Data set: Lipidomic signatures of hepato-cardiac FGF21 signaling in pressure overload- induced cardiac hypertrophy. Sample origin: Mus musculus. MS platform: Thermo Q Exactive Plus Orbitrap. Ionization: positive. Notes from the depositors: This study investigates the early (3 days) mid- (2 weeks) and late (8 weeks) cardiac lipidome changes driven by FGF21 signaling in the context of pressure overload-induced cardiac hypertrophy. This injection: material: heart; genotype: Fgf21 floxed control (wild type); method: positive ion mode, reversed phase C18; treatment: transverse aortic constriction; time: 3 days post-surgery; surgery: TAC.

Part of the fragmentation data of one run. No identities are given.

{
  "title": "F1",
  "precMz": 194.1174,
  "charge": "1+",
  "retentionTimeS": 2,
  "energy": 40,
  "mass": [58.0659, 107.0492, 133.0646, 135.0438, 194.1170],
  "int": [25, 18, 3, 82, 100]
}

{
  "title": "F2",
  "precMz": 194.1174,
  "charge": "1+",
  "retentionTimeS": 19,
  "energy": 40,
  "mass": [58.0659, 107.0491, 135.0437, 194.1171],
  "int": [22, 16, 94, 100]
}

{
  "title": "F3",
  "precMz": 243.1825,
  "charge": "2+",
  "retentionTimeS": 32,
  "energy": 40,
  "mass": [62.0608, 81.0704, 84.0813, 102.0916, 123.1168, 128.1069, 193.1381, 202.1070, 243.1822, 302.1952, 424.3040],
  "int": [12, 16, 9, 100, 29, 4, 8, 5, 50, 27, 5]
}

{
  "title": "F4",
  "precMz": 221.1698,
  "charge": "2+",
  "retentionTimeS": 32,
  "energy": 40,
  "mass": [57.0708, 58.0660, 62.0608, 67.0550, 81.0704, 84.0813, 85.0653, 95.0859, 102.0916, 123.1168, 128.1069, 140.1431, 171.1250, 202.1070, 221.1693, 258.1693, 259.1730, 302.1953, 380.2787],
  "int": [5, 98, 22, 5, 37, 15, 5, 6, 100, 61, 4, 11, 9, 4, 69, 62, 4, 14, 11]
}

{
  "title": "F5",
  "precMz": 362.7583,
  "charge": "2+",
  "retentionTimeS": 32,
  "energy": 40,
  "mass": [58.0659, 62.0608, 67.0550, 81.0704, 84.0813, 90.9771, 95.0859, 102.0916, 123.1167, 128.1069, 140.1431, 145.0492, 202.1068, 284.1849, 312.7137, 341.2425, 362.7578, 541.3467],
  "int": [35, 4, 3, 17, 16, 3, 3, 59, 19, 3, 10, 9, 19, 3, 2, 4, 100, 6]
}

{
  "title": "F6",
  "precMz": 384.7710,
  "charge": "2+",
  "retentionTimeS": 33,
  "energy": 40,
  "mass": [62.0608, 81.0704, 84.0813, 102.0916, 123.1168, 128.1068, 145.0493, 184.1691, 202.1069, 284.1842, 384.7708, 585.3721],
  "int": [6, 16, 20, 100, 18, 6, 7, 5, 19, 5, 96, 6]
}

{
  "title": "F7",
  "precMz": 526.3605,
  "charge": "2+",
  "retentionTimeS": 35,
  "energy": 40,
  "mass": [81.0704, 84.0813, 102.0916, 123.1168, 128.1069, 145.0493, 184.1693, 202.1069, 284.1844, 285.1801, 375.7665, 526.3598, 868.5497],
  "int": [13, 29, 79, 16, 5, 7, 6, 18, 5, 4, 7, 100, 6]
}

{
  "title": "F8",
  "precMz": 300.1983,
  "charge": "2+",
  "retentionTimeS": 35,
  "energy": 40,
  "mass": [57.0707, 58.0660, 62.0609, 67.0549, 81.0704, 84.0813, 85.0288, 85.0651, 89.0602, 95.0858, 99.0444, 102.0916, 115.0391, 123.1168, 128.1071, 143.0939, 145.0493, 159.0649, 193.1382, 193.6396, 202.1070, 216.1226, 250.1538, 283.1740, 300.1974, 302.1956, 324.2162, 345.2375, 416.2266],
  "int": [7, 10, 12, 6, 32, 23, 4, 6, 6, 6, 19, 94, 11, 52, 4, 10, 15, 22, 70, 8, 35, 38, 12, 8, 100, 15, 6, 6, 9]
}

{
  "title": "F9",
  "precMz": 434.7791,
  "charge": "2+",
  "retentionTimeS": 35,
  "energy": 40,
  "mass": [62.0609, 67.0550, 81.0704, 84.0813, 95.0860, 99.0443, 102.0916, 123.1168, 128.1069, 145.0493, 184.1330, 202.1070, 228.1227, 284.1848, 284.6832, 285.1812, 324.2160, 334.7265, 335.2283, 434.7788, 485.2844, 585.3740, 685.3915],
  "int": [3, 3, 22, 24, 3, 4, 60, 24, 3, 21, 4, 46, 3, 7, 2, 4, 3, 21, 3, 100, 3, 4, 4]
}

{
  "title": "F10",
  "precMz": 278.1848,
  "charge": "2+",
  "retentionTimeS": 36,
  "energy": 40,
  "mass": [55.0186, 57.0707, 58.0660, 67.0550, 79.0548, 81.0705, 84.0813, 95.0860, 98.0604, 99.0444, 102.0917, 115.0391, 123.1167, 140.1432, 145.0491, 159.0652, 171.1250, 171.6266, 184.1337, 202.1069, 212.1645, 216.1225, 258.1691, 278.1852, 301.2120, 397.3054],
  "int": [4, 6, 92, 5, 4, 39, 20, 6, 25, 23, 13, 11, 55, 14, 15, 20, 91, 7, 5, 35, 6, 31, 29, 100, 5, 5]
}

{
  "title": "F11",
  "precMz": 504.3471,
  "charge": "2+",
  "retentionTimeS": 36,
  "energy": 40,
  "mass": [79.0066, 81.0705, 84.0813, 85.0652, 88.1125, 89.0602, 91.4163, 99.0443, 99.0805, 102.0916, 102.1280, 110.2490, 123.1168, 128.1064, 133.0860, 140.1428, 145.0495, 150.7800, 184.1696, 202.1066, 222.6802, 228.1235, 284.1850, 285.1811, 334.7278, 340.7266, 341.2433, 353.7508, 455.2574, 504.3473, 585.3767],
  "int": [3, 20, 33, 4, 19, 5, 2, 3, 3, 44, 7, 3, 23, 4, 5, 16, 10, 3, 4, 28, 3, 5, 4, 4, 9, 3, 6, 4, 3, 100, 3]
}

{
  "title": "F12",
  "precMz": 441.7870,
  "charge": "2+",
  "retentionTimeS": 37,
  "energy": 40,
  "mass": [62.0607, 67.0550, 81.0704, 84.0813, 85.0652, 95.0860, 99.0443, 102.0916, 115.0388, 123.1168, 128.1071, 143.0936, 145.0492, 159.0649, 166.1587, 184.1329, 184.1693, 202.1068, 216.1225, 234.1771, 284.1848, 284.6813, 285.1808, 324.2158, 334.7266, 335.2286, 391.7410, 441.7863, 585.3732, 699.4040],
  "int": [2, 4, 21, 28, 3, 3, 9, 52, 6, 24, 3, 4, 11, 10, 2, 6, 4, 26, 23, 2, 5, 3, 6, 3, 24, 4, 4, 100, 6, 4]
}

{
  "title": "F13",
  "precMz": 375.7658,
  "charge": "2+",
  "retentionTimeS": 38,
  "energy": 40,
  "mass": [58.0660, 62.0607, 81.0704, 84.0813, 102.0916, 123.1167, 143.0935, 145.0493, 184.1327, 202.1069, 234.1764, 284.1855, 285.1808, 334.7266, 335.2281, 375.7658, 485.2832],
  "int": [6, 4, 15, 27, 56, 18, 4, 13, 6, 35, 5, 6, 6, 100, 20, 21, 5]
}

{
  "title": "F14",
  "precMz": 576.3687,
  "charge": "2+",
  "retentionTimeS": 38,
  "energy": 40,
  "mass": [81.0704, 84.0813, 88.1124, 95.0858, 99.0444, 101.0236, 102.0916, 110.0966, 123.1168, 128.1069, 145.0491, 166.1589, 184.1689, 202.1069, 203.1107, 227.1394, 228.1227, 245.1490, 284.1842, 284.6831, 285.1806, 324.2153, 375.7658, 425.7742, 476.3156, 476.8197, 485.2843, 576.3678, 868.5472, 968.5571],
  "int": [16, 31, 2, 3, 3, 2, 43, 2, 20, 3, 19, 3, 3, 38, 2, 2, 3, 2, 6, 2, 6, 2, 2, 3, 7, 2, 4, 100, 2, 3]
}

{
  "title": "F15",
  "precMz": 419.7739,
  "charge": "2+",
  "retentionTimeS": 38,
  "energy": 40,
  "mass": [67.0547, 69.1263, 71.0863, 81.0704, 84.0812, 85.1015, 88.1124, 95.0856, 99.0443, 102.0916, 102.1282, 110.0958, 114.1586, 115.0392, 123.1168, 140.1432, 145.0490, 149.0228, 159.0648, 171.1248, 184.1337, 192.3719, 202.1069, 212.1637, 216.1225, 228.1231, 258.1695, 284.1839, 291.1929, 312.7135, 313.2182, 341.2431, 390.9804, 416.2261, 419.7735, 541.3476],
  "int": [5, 3, 4, 24, 30, 3, 7, 5, 11, 8, 3, 2, 2, 8, 35, 16, 12, 4, 13, 4, 2, 2, 33, 4, 25, 3, 7, 6, 3, 32, 3, 2, 2, 2, 100, 10]
}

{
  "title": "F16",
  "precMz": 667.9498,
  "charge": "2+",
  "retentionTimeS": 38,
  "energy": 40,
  "mass": [99.0443, 102.0916, 123.1168, 128.1071, 145.0492, 166.1585, 184.1690, 202.1067, 284.1855, 285.1812, 324.2172, 385.2697, 476.3164, 517.3517, 667.9501],
  "int": [2, 55, 11, 4, 8, 3, 6, 18, 3, 4, 3, 3, 2, 6, 100]
}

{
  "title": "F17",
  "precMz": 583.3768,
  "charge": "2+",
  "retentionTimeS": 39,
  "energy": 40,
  "mass": [81.0704, 84.0813, 95.0859, 99.0443, 102.0916, 110.0965, 115.0390, 123.1168, 128.1068, 145.0492, 159.0649, 166.1587, 184.1690, 202.1069, 216.1225, 284.1845, 285.1801, 324.2163, 375.7653, 432.7800, 476.3153, 485.2838, 583.3752, 868.5434, 982.5797],
  "int": [28, 59, 5, 16, 84, 4, 9, 35, 6, 17, 17, 5, 5, 36, 33, 9, 10, 4, 5, 4, 10, 4, 100, 5, 5]
}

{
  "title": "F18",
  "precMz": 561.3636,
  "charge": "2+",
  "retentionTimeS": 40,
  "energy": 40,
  "mass": [79.0547, 81.0704, 84.0812, 88.1126, 95.0860, 99.0444, 102.0916, 110.0966, 115.0391, 123.1168, 140.1429, 145.0491, 159.0650, 166.1590, 171.1254, 202.1068, 216.1227, 228.1234, 258.1707, 284.1856, 285.1814, 298.2014, 312.7131, 324.2163, 341.2445, 353.7543, 391.7368, 432.7782, 454.3018, 485.2830, 495.3377, 495.8458, 561.3628, 699.4010, 824.5229, 825.5239],
  "int": [3, 19, 39, 2, 3, 9, 7, 3, 5, 28, 14, 13, 10, 5, 4, 28, 15, 2, 4, 5, 4, 8, 6, 2, 6, 2, 2, 3, 7, 3, 9, 3, 100, 4, 8, 2]
}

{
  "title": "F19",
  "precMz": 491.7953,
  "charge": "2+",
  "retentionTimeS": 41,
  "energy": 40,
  "mass": [68.4659, 79.0547, 81.0704, 84.0813, 88.1125, 95.0858, 99.0443, 101.0239, 102.0917, 115.0390, 123.1168, 143.0941, 145.0492, 159.0649, 162.0757, 166.1585, 184.1332, 202.1068, 216.1225, 228.1230, 245.1482, 284.1850, 284.6826, 285.1799, 324.2162, 367.2581, 384.7344, 385.2375, 391.7422, 392.2441, 485.2825, 491.7941, 685.3856, 699.4033],
  "int": [4, 3, 28, 33, 3, 4, 14, 2, 12, 7, 31, 3, 28, 13, 2, 3, 7, 55, 28, 4, 2, 8, 9, 7, 3, 2, 17, 3, 24, 5, 5, 100, 6, 4]
}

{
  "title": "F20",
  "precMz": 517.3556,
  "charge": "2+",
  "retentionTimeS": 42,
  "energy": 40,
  "mass": [81.0704, 84.0813, 99.0446, 102.0916, 123.1167, 145.0491, 184.1333, 184.1695, 202.1069, 284.1853, 285.1801, 324.2184, 367.2580, 375.7658, 476.3152, 476.8176, 485.2836, 517.3540],
  "int": [21, 59, 4, 65, 24, 16, 4, 4, 40, 7, 12, 5, 4, 15, 100, 23, 5, 38]
}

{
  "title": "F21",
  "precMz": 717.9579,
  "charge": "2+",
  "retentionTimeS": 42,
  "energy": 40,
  "mass": [99.0445, 102.0916, 110.0968, 123.1168, 128.1075, 145.0493, 166.1592, 171.1206, 184.1699, 202.1070, 227.1384, 228.1229, 284.1855, 284.6819, 285.1811, 293.4996, 324.2150, 325.7232, 385.2693, 386.8076, 397.0677, 485.2838, 517.3577, 567.3642, 617.9092, 717.9580, 737.1342, 763.7105, 868.5396, 1129.7395, 1151.7261],
  "int": [3, 25, 2, 11, 2, 17, 2, 1, 4, 31, 1, 2, 5, 2, 6, 1, 2, 2, 2, 1, 1, 3, 2, 3, 2, 100, 2, 2, 2, 2, 3]
}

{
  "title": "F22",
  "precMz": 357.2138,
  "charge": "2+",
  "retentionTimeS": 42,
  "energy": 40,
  "mass": [57.3757, 57.4083, 58.0658, 71.5345, 81.0704, 84.0814, 88.1123, 96.5803, 99.0445, 102.0918, 115.0389, 123.1167, 126.7471, 143.0940, 145.0495, 159.0648, 176.0928, 200.9720, 202.1072, 216.1224, 218.9840, 250.1537, 250.6556, 357.2135, 416.2277, 675.7224],
  "int": [6, 6, 9, 5, 40, 30, 10, 15, 49, 18, 23, 45, 5, 26, 22, 39, 6, 10, 36, 67, 11, 100, 18, 63, 10, 8]
}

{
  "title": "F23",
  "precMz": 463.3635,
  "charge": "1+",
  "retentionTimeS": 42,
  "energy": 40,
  "mass": [88.1126],
  "int": [100]
}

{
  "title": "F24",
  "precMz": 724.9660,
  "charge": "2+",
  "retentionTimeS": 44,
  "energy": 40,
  "mass": [102.0916, 110.0966, 115.0390, 123.1167, 128.1070, 145.0492, 159.0648, 166.1587, 184.1689, 202.1068, 216.1225, 228.1227, 284.1843, 285.1799, 298.2014, 324.2148, 367.2597, 476.3177, 485.2845, 517.3529, 574.3719, 617.9031, 724.9656, 1151.7260, 1265.7577],
  "int": [32, 2, 4, 14, 3, 8, 7, 3, 3, 16, 13, 2, 4, 7, 2, 2, 1, 1, 2, 3, 2, 4, 100, 3, 3]
}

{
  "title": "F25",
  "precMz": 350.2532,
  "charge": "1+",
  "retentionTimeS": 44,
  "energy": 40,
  "mass": [55.9617, 68.9092, 68.9124, 81.0704, 169.0631, 183.1921, 277.7343],
  "int": [50, 100, 83, 58, 70, 52, 58]
}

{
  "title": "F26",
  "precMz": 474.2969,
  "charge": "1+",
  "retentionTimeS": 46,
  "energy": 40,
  "mass": [88.1125],
  "int": [100]
}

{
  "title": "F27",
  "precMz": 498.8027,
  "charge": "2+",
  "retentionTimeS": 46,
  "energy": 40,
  "mass": [79.0546, 81.0704, 84.0812, 87.0443, 95.0859, 99.0443, 102.0915, 115.0390, 123.1168, 143.0937, 145.0492, 159.0647, 166.1588, 184.1330, 202.1068, 216.1224, 217.1259, 228.1222, 242.1380, 284.1847, 284.6821, 285.1804, 291.1921, 298.2002, 324.2156, 391.7418, 392.2449, 485.2821, 498.8018, 699.4055, 700.4058, 742.4462],
  "int": [3, 37, 46, 4, 6, 27, 20, 16, 44, 5, 18, 35, 4, 7, 42, 73, 3, 3, 4, 8, 8, 8, 3, 4, 4, 47, 10, 3, 100, 17, 3, 3]
}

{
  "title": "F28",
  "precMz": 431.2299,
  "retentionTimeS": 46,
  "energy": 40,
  "mass": [81.0706, 84.0814, 88.1125, 102.0917, 123.1167, 175.0156, 331.1307, 356.3634, 387.1925, 431.2338],
  "int": [57, 44, 48, 68, 68, 100, 56, 39, 41, 44]
}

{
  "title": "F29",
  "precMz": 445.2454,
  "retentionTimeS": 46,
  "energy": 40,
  "mass": [59.0612],
  "int": [100]
}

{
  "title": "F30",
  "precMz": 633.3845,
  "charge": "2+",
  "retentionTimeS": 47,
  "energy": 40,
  "mass": [95.0859, 99.0444, 101.0236, 102.0915, 115.0390, 123.1167, 145.0492, 159.0648, 166.1587, 184.1332, 202.1068, 216.1224, 227.1388, 228.1228, 284.1840, 284.6829, 285.1805, 298.1983, 324.2171, 426.2687, 432.7811, 485.2855, 526.3203, 526.8243, 533.3319, 533.8331, 633.3842, 968.5565, 982.5728],
  "int": [3, 11, 2, 9, 5, 24, 24, 9, 3, 3, 44, 19, 2, 3, 7, 3, 6, 2, 2, 2, 4, 4, 7, 3, 9, 2, 100, 3, 4]
}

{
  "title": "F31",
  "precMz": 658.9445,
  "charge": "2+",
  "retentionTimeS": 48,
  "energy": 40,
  "mass": [96.5809, 101.0602, 102.0916, 123.1168, 145.0496, 178.7249, 184.1330, 184.1688, 195.8529, 202.1069, 284.1858, 284.6837, 285.1814, 307.4860, 346.9060, 465.7523, 485.2863, 517.3561, 617.9037, 618.4083, 658.9437, 694.8732],
  "int": [8, 10, 37, 20, 21, 6, 7, 6, 6, 42, 6, 10, 11, 5, 6, 5, 8, 13, 100, 44, 72, 6]
}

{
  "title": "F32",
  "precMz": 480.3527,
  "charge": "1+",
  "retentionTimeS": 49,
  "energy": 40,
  "mass": [60.0816, 88.1126, 89.0603, 108.9096, 392.7210],
  "int": [80, 100, 83, 97, 79]
}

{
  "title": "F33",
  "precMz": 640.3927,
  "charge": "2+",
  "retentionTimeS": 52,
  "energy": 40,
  "mass": [95.0860, 99.0443, 102.0916, 110.0965, 115.0390, 123.1168, 126.0547, 145.0491, 159.0648, 166.1583, 184.1331, 202.1068, 216.1224, 227.1387, 228.1228, 242.1382, 284.1843, 284.6824, 285.1805, 298.2000, 324.2152, 367.2579, 391.7427, 432.7814, 485.2833, 533.3304, 533.8325, 640.3916, 699.4042, 982.5782, 983.5786],
  "int": [3, 16, 12, 2, 10, 24, 2, 11, 21, 4, 2, 24, 40, 2, 2, 2, 6, 4, 8, 6, 3, 2, 7, 8, 2, 16, 5, 100, 2, 7, 3]
}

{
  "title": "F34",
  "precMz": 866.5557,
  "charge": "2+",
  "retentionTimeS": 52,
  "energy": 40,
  "mass": [123.1165, 128.1063, 145.0490, 159.0647, 166.1580, 184.1697, 202.1068, 203.1102, 216.1224, 227.1376, 228.1223, 245.1479, 284.1848, 285.1806, 286.1848, 298.1992, 324.2154, 367.2581, 385.2681, 485.2846, 524.8560, 618.4078, 658.9401, 659.4446, 715.9607, 716.4598, 759.4944, 759.9911, 804.8721, 866.5468, 1151.7151, 1368.7219, 1434.8971, 1435.9076, 1526.9316, 1549.9301],
  "int": [23, 5, 20, 16, 8, 11, 38, 4, 31, 4, 4, 2, 10, 18, 3, 5, 6, 4, 3, 4, 2, 3, 3, 5, 4, 6, 4, 3, 3, 100, 3, 2, 5, 4, 2, 4]
}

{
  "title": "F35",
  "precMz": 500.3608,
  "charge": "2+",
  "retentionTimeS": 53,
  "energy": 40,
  "mass": [71.0863, 73.0290, 85.1017, 87.0445, 88.1126, 89.0602, 93.0702, 95.1309, 100.5517, 102.1280, 133.0860, 166.9997, 229.2162, 326.6466, 331.3970, 340.5270, 359.2570, 485.6951, 500.3655, 673.5392],
  "int": [29, 44, 29, 19, 62, 91, 21, 17, 14, 100, 37, 15, 19, 14, 16, 16, 64, 15, 18, 17]
}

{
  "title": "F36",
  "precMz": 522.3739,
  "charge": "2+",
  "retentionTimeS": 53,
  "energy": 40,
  "mass": [73.0292, 75.3406, 76.9003, 77.2410, 85.1018, 88.1126, 89.0602, 102.1281, 113.9090, 118.5144, 126.5416, 133.0855, 143.3612, 284.8487, 330.2560, 549.8784, 600.3220, 635.9595, 823.9905, 829.9920],
  "int": [49, 31, 31, 27, 36, 90, 100, 28, 29, 27, 32, 40, 30, 33, 36, 31, 36, 45, 34, 39]
}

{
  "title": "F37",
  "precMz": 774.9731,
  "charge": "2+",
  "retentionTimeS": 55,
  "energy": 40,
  "mass": [110.0962, 115.0385, 123.1169, 142.9531, 144.0741, 145.0493, 159.0639, 166.1578, 202.1067, 216.1229, 284.1838, 285.1811, 485.2838, 567.3638, 574.3684, 615.5738, 667.9110, 674.9209, 748.7783, 774.9718, 982.5612, 1251.7471],
  "int": [4, 3, 18, 2, 2, 16, 7, 3, 31, 12, 8, 7, 3, 3, 5, 2, 4, 3, 2, 100, 3, 4]
}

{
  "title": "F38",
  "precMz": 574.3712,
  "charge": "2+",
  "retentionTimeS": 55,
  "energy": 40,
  "mass": [81.0704, 84.0812, 88.1125, 99.0443, 102.0917, 102.4715, 114.1837, 115.0391, 123.1167, 137.1596, 145.0490, 159.0648, 166.1587, 184.1340, 202.1068, 216.1218, 228.1230, 282.9698, 284.1852, 284.6835, 285.1817, 319.9989, 381.3109, 426.2727, 432.7832, 485.2891, 533.3306, 533.8336, 574.3699],
  "int": [18, 57, 9, 11, 17, 4, 4, 8, 33, 5, 23, 15, 6, 7, 52, 23, 7, 5, 8, 15, 12, 5, 5, 8, 15, 5, 100, 38, 31]
}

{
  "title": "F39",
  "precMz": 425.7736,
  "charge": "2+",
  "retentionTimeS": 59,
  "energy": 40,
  "mass": [67.0548, 68.5271, 79.0547, 81.0705, 84.0813, 88.1125, 95.0859, 95.2136, 99.0443, 101.0237, 102.0916, 110.0966, 114.5648, 123.1169, 126.0549, 143.0937, 145.0493, 156.1018, 162.0751, 166.1582, 184.1328, 202.1070, 227.1379, 228.1220, 245.1496, 284.1845, 284.6822, 285.1801, 324.2164, 367.2584, 384.7338, 385.2351, 425.7733, 528.3270],
  "int": [3, 2, 2, 20, 26, 4, 3, 1, 2, 1, 5, 2, 2, 24, 2, 8, 13, 3, 1, 3, 15, 27, 2, 2, 4, 2, 13, 7, 2, 1, 15, 2, 100, 2]
}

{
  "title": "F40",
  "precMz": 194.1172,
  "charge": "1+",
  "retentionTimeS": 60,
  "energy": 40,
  "mass": [58.0660, 107.0495, 135.0439, 148.1118, 149.0589, 194.1171],
  "int": [18, 14, 79, 4, 4, 100]
}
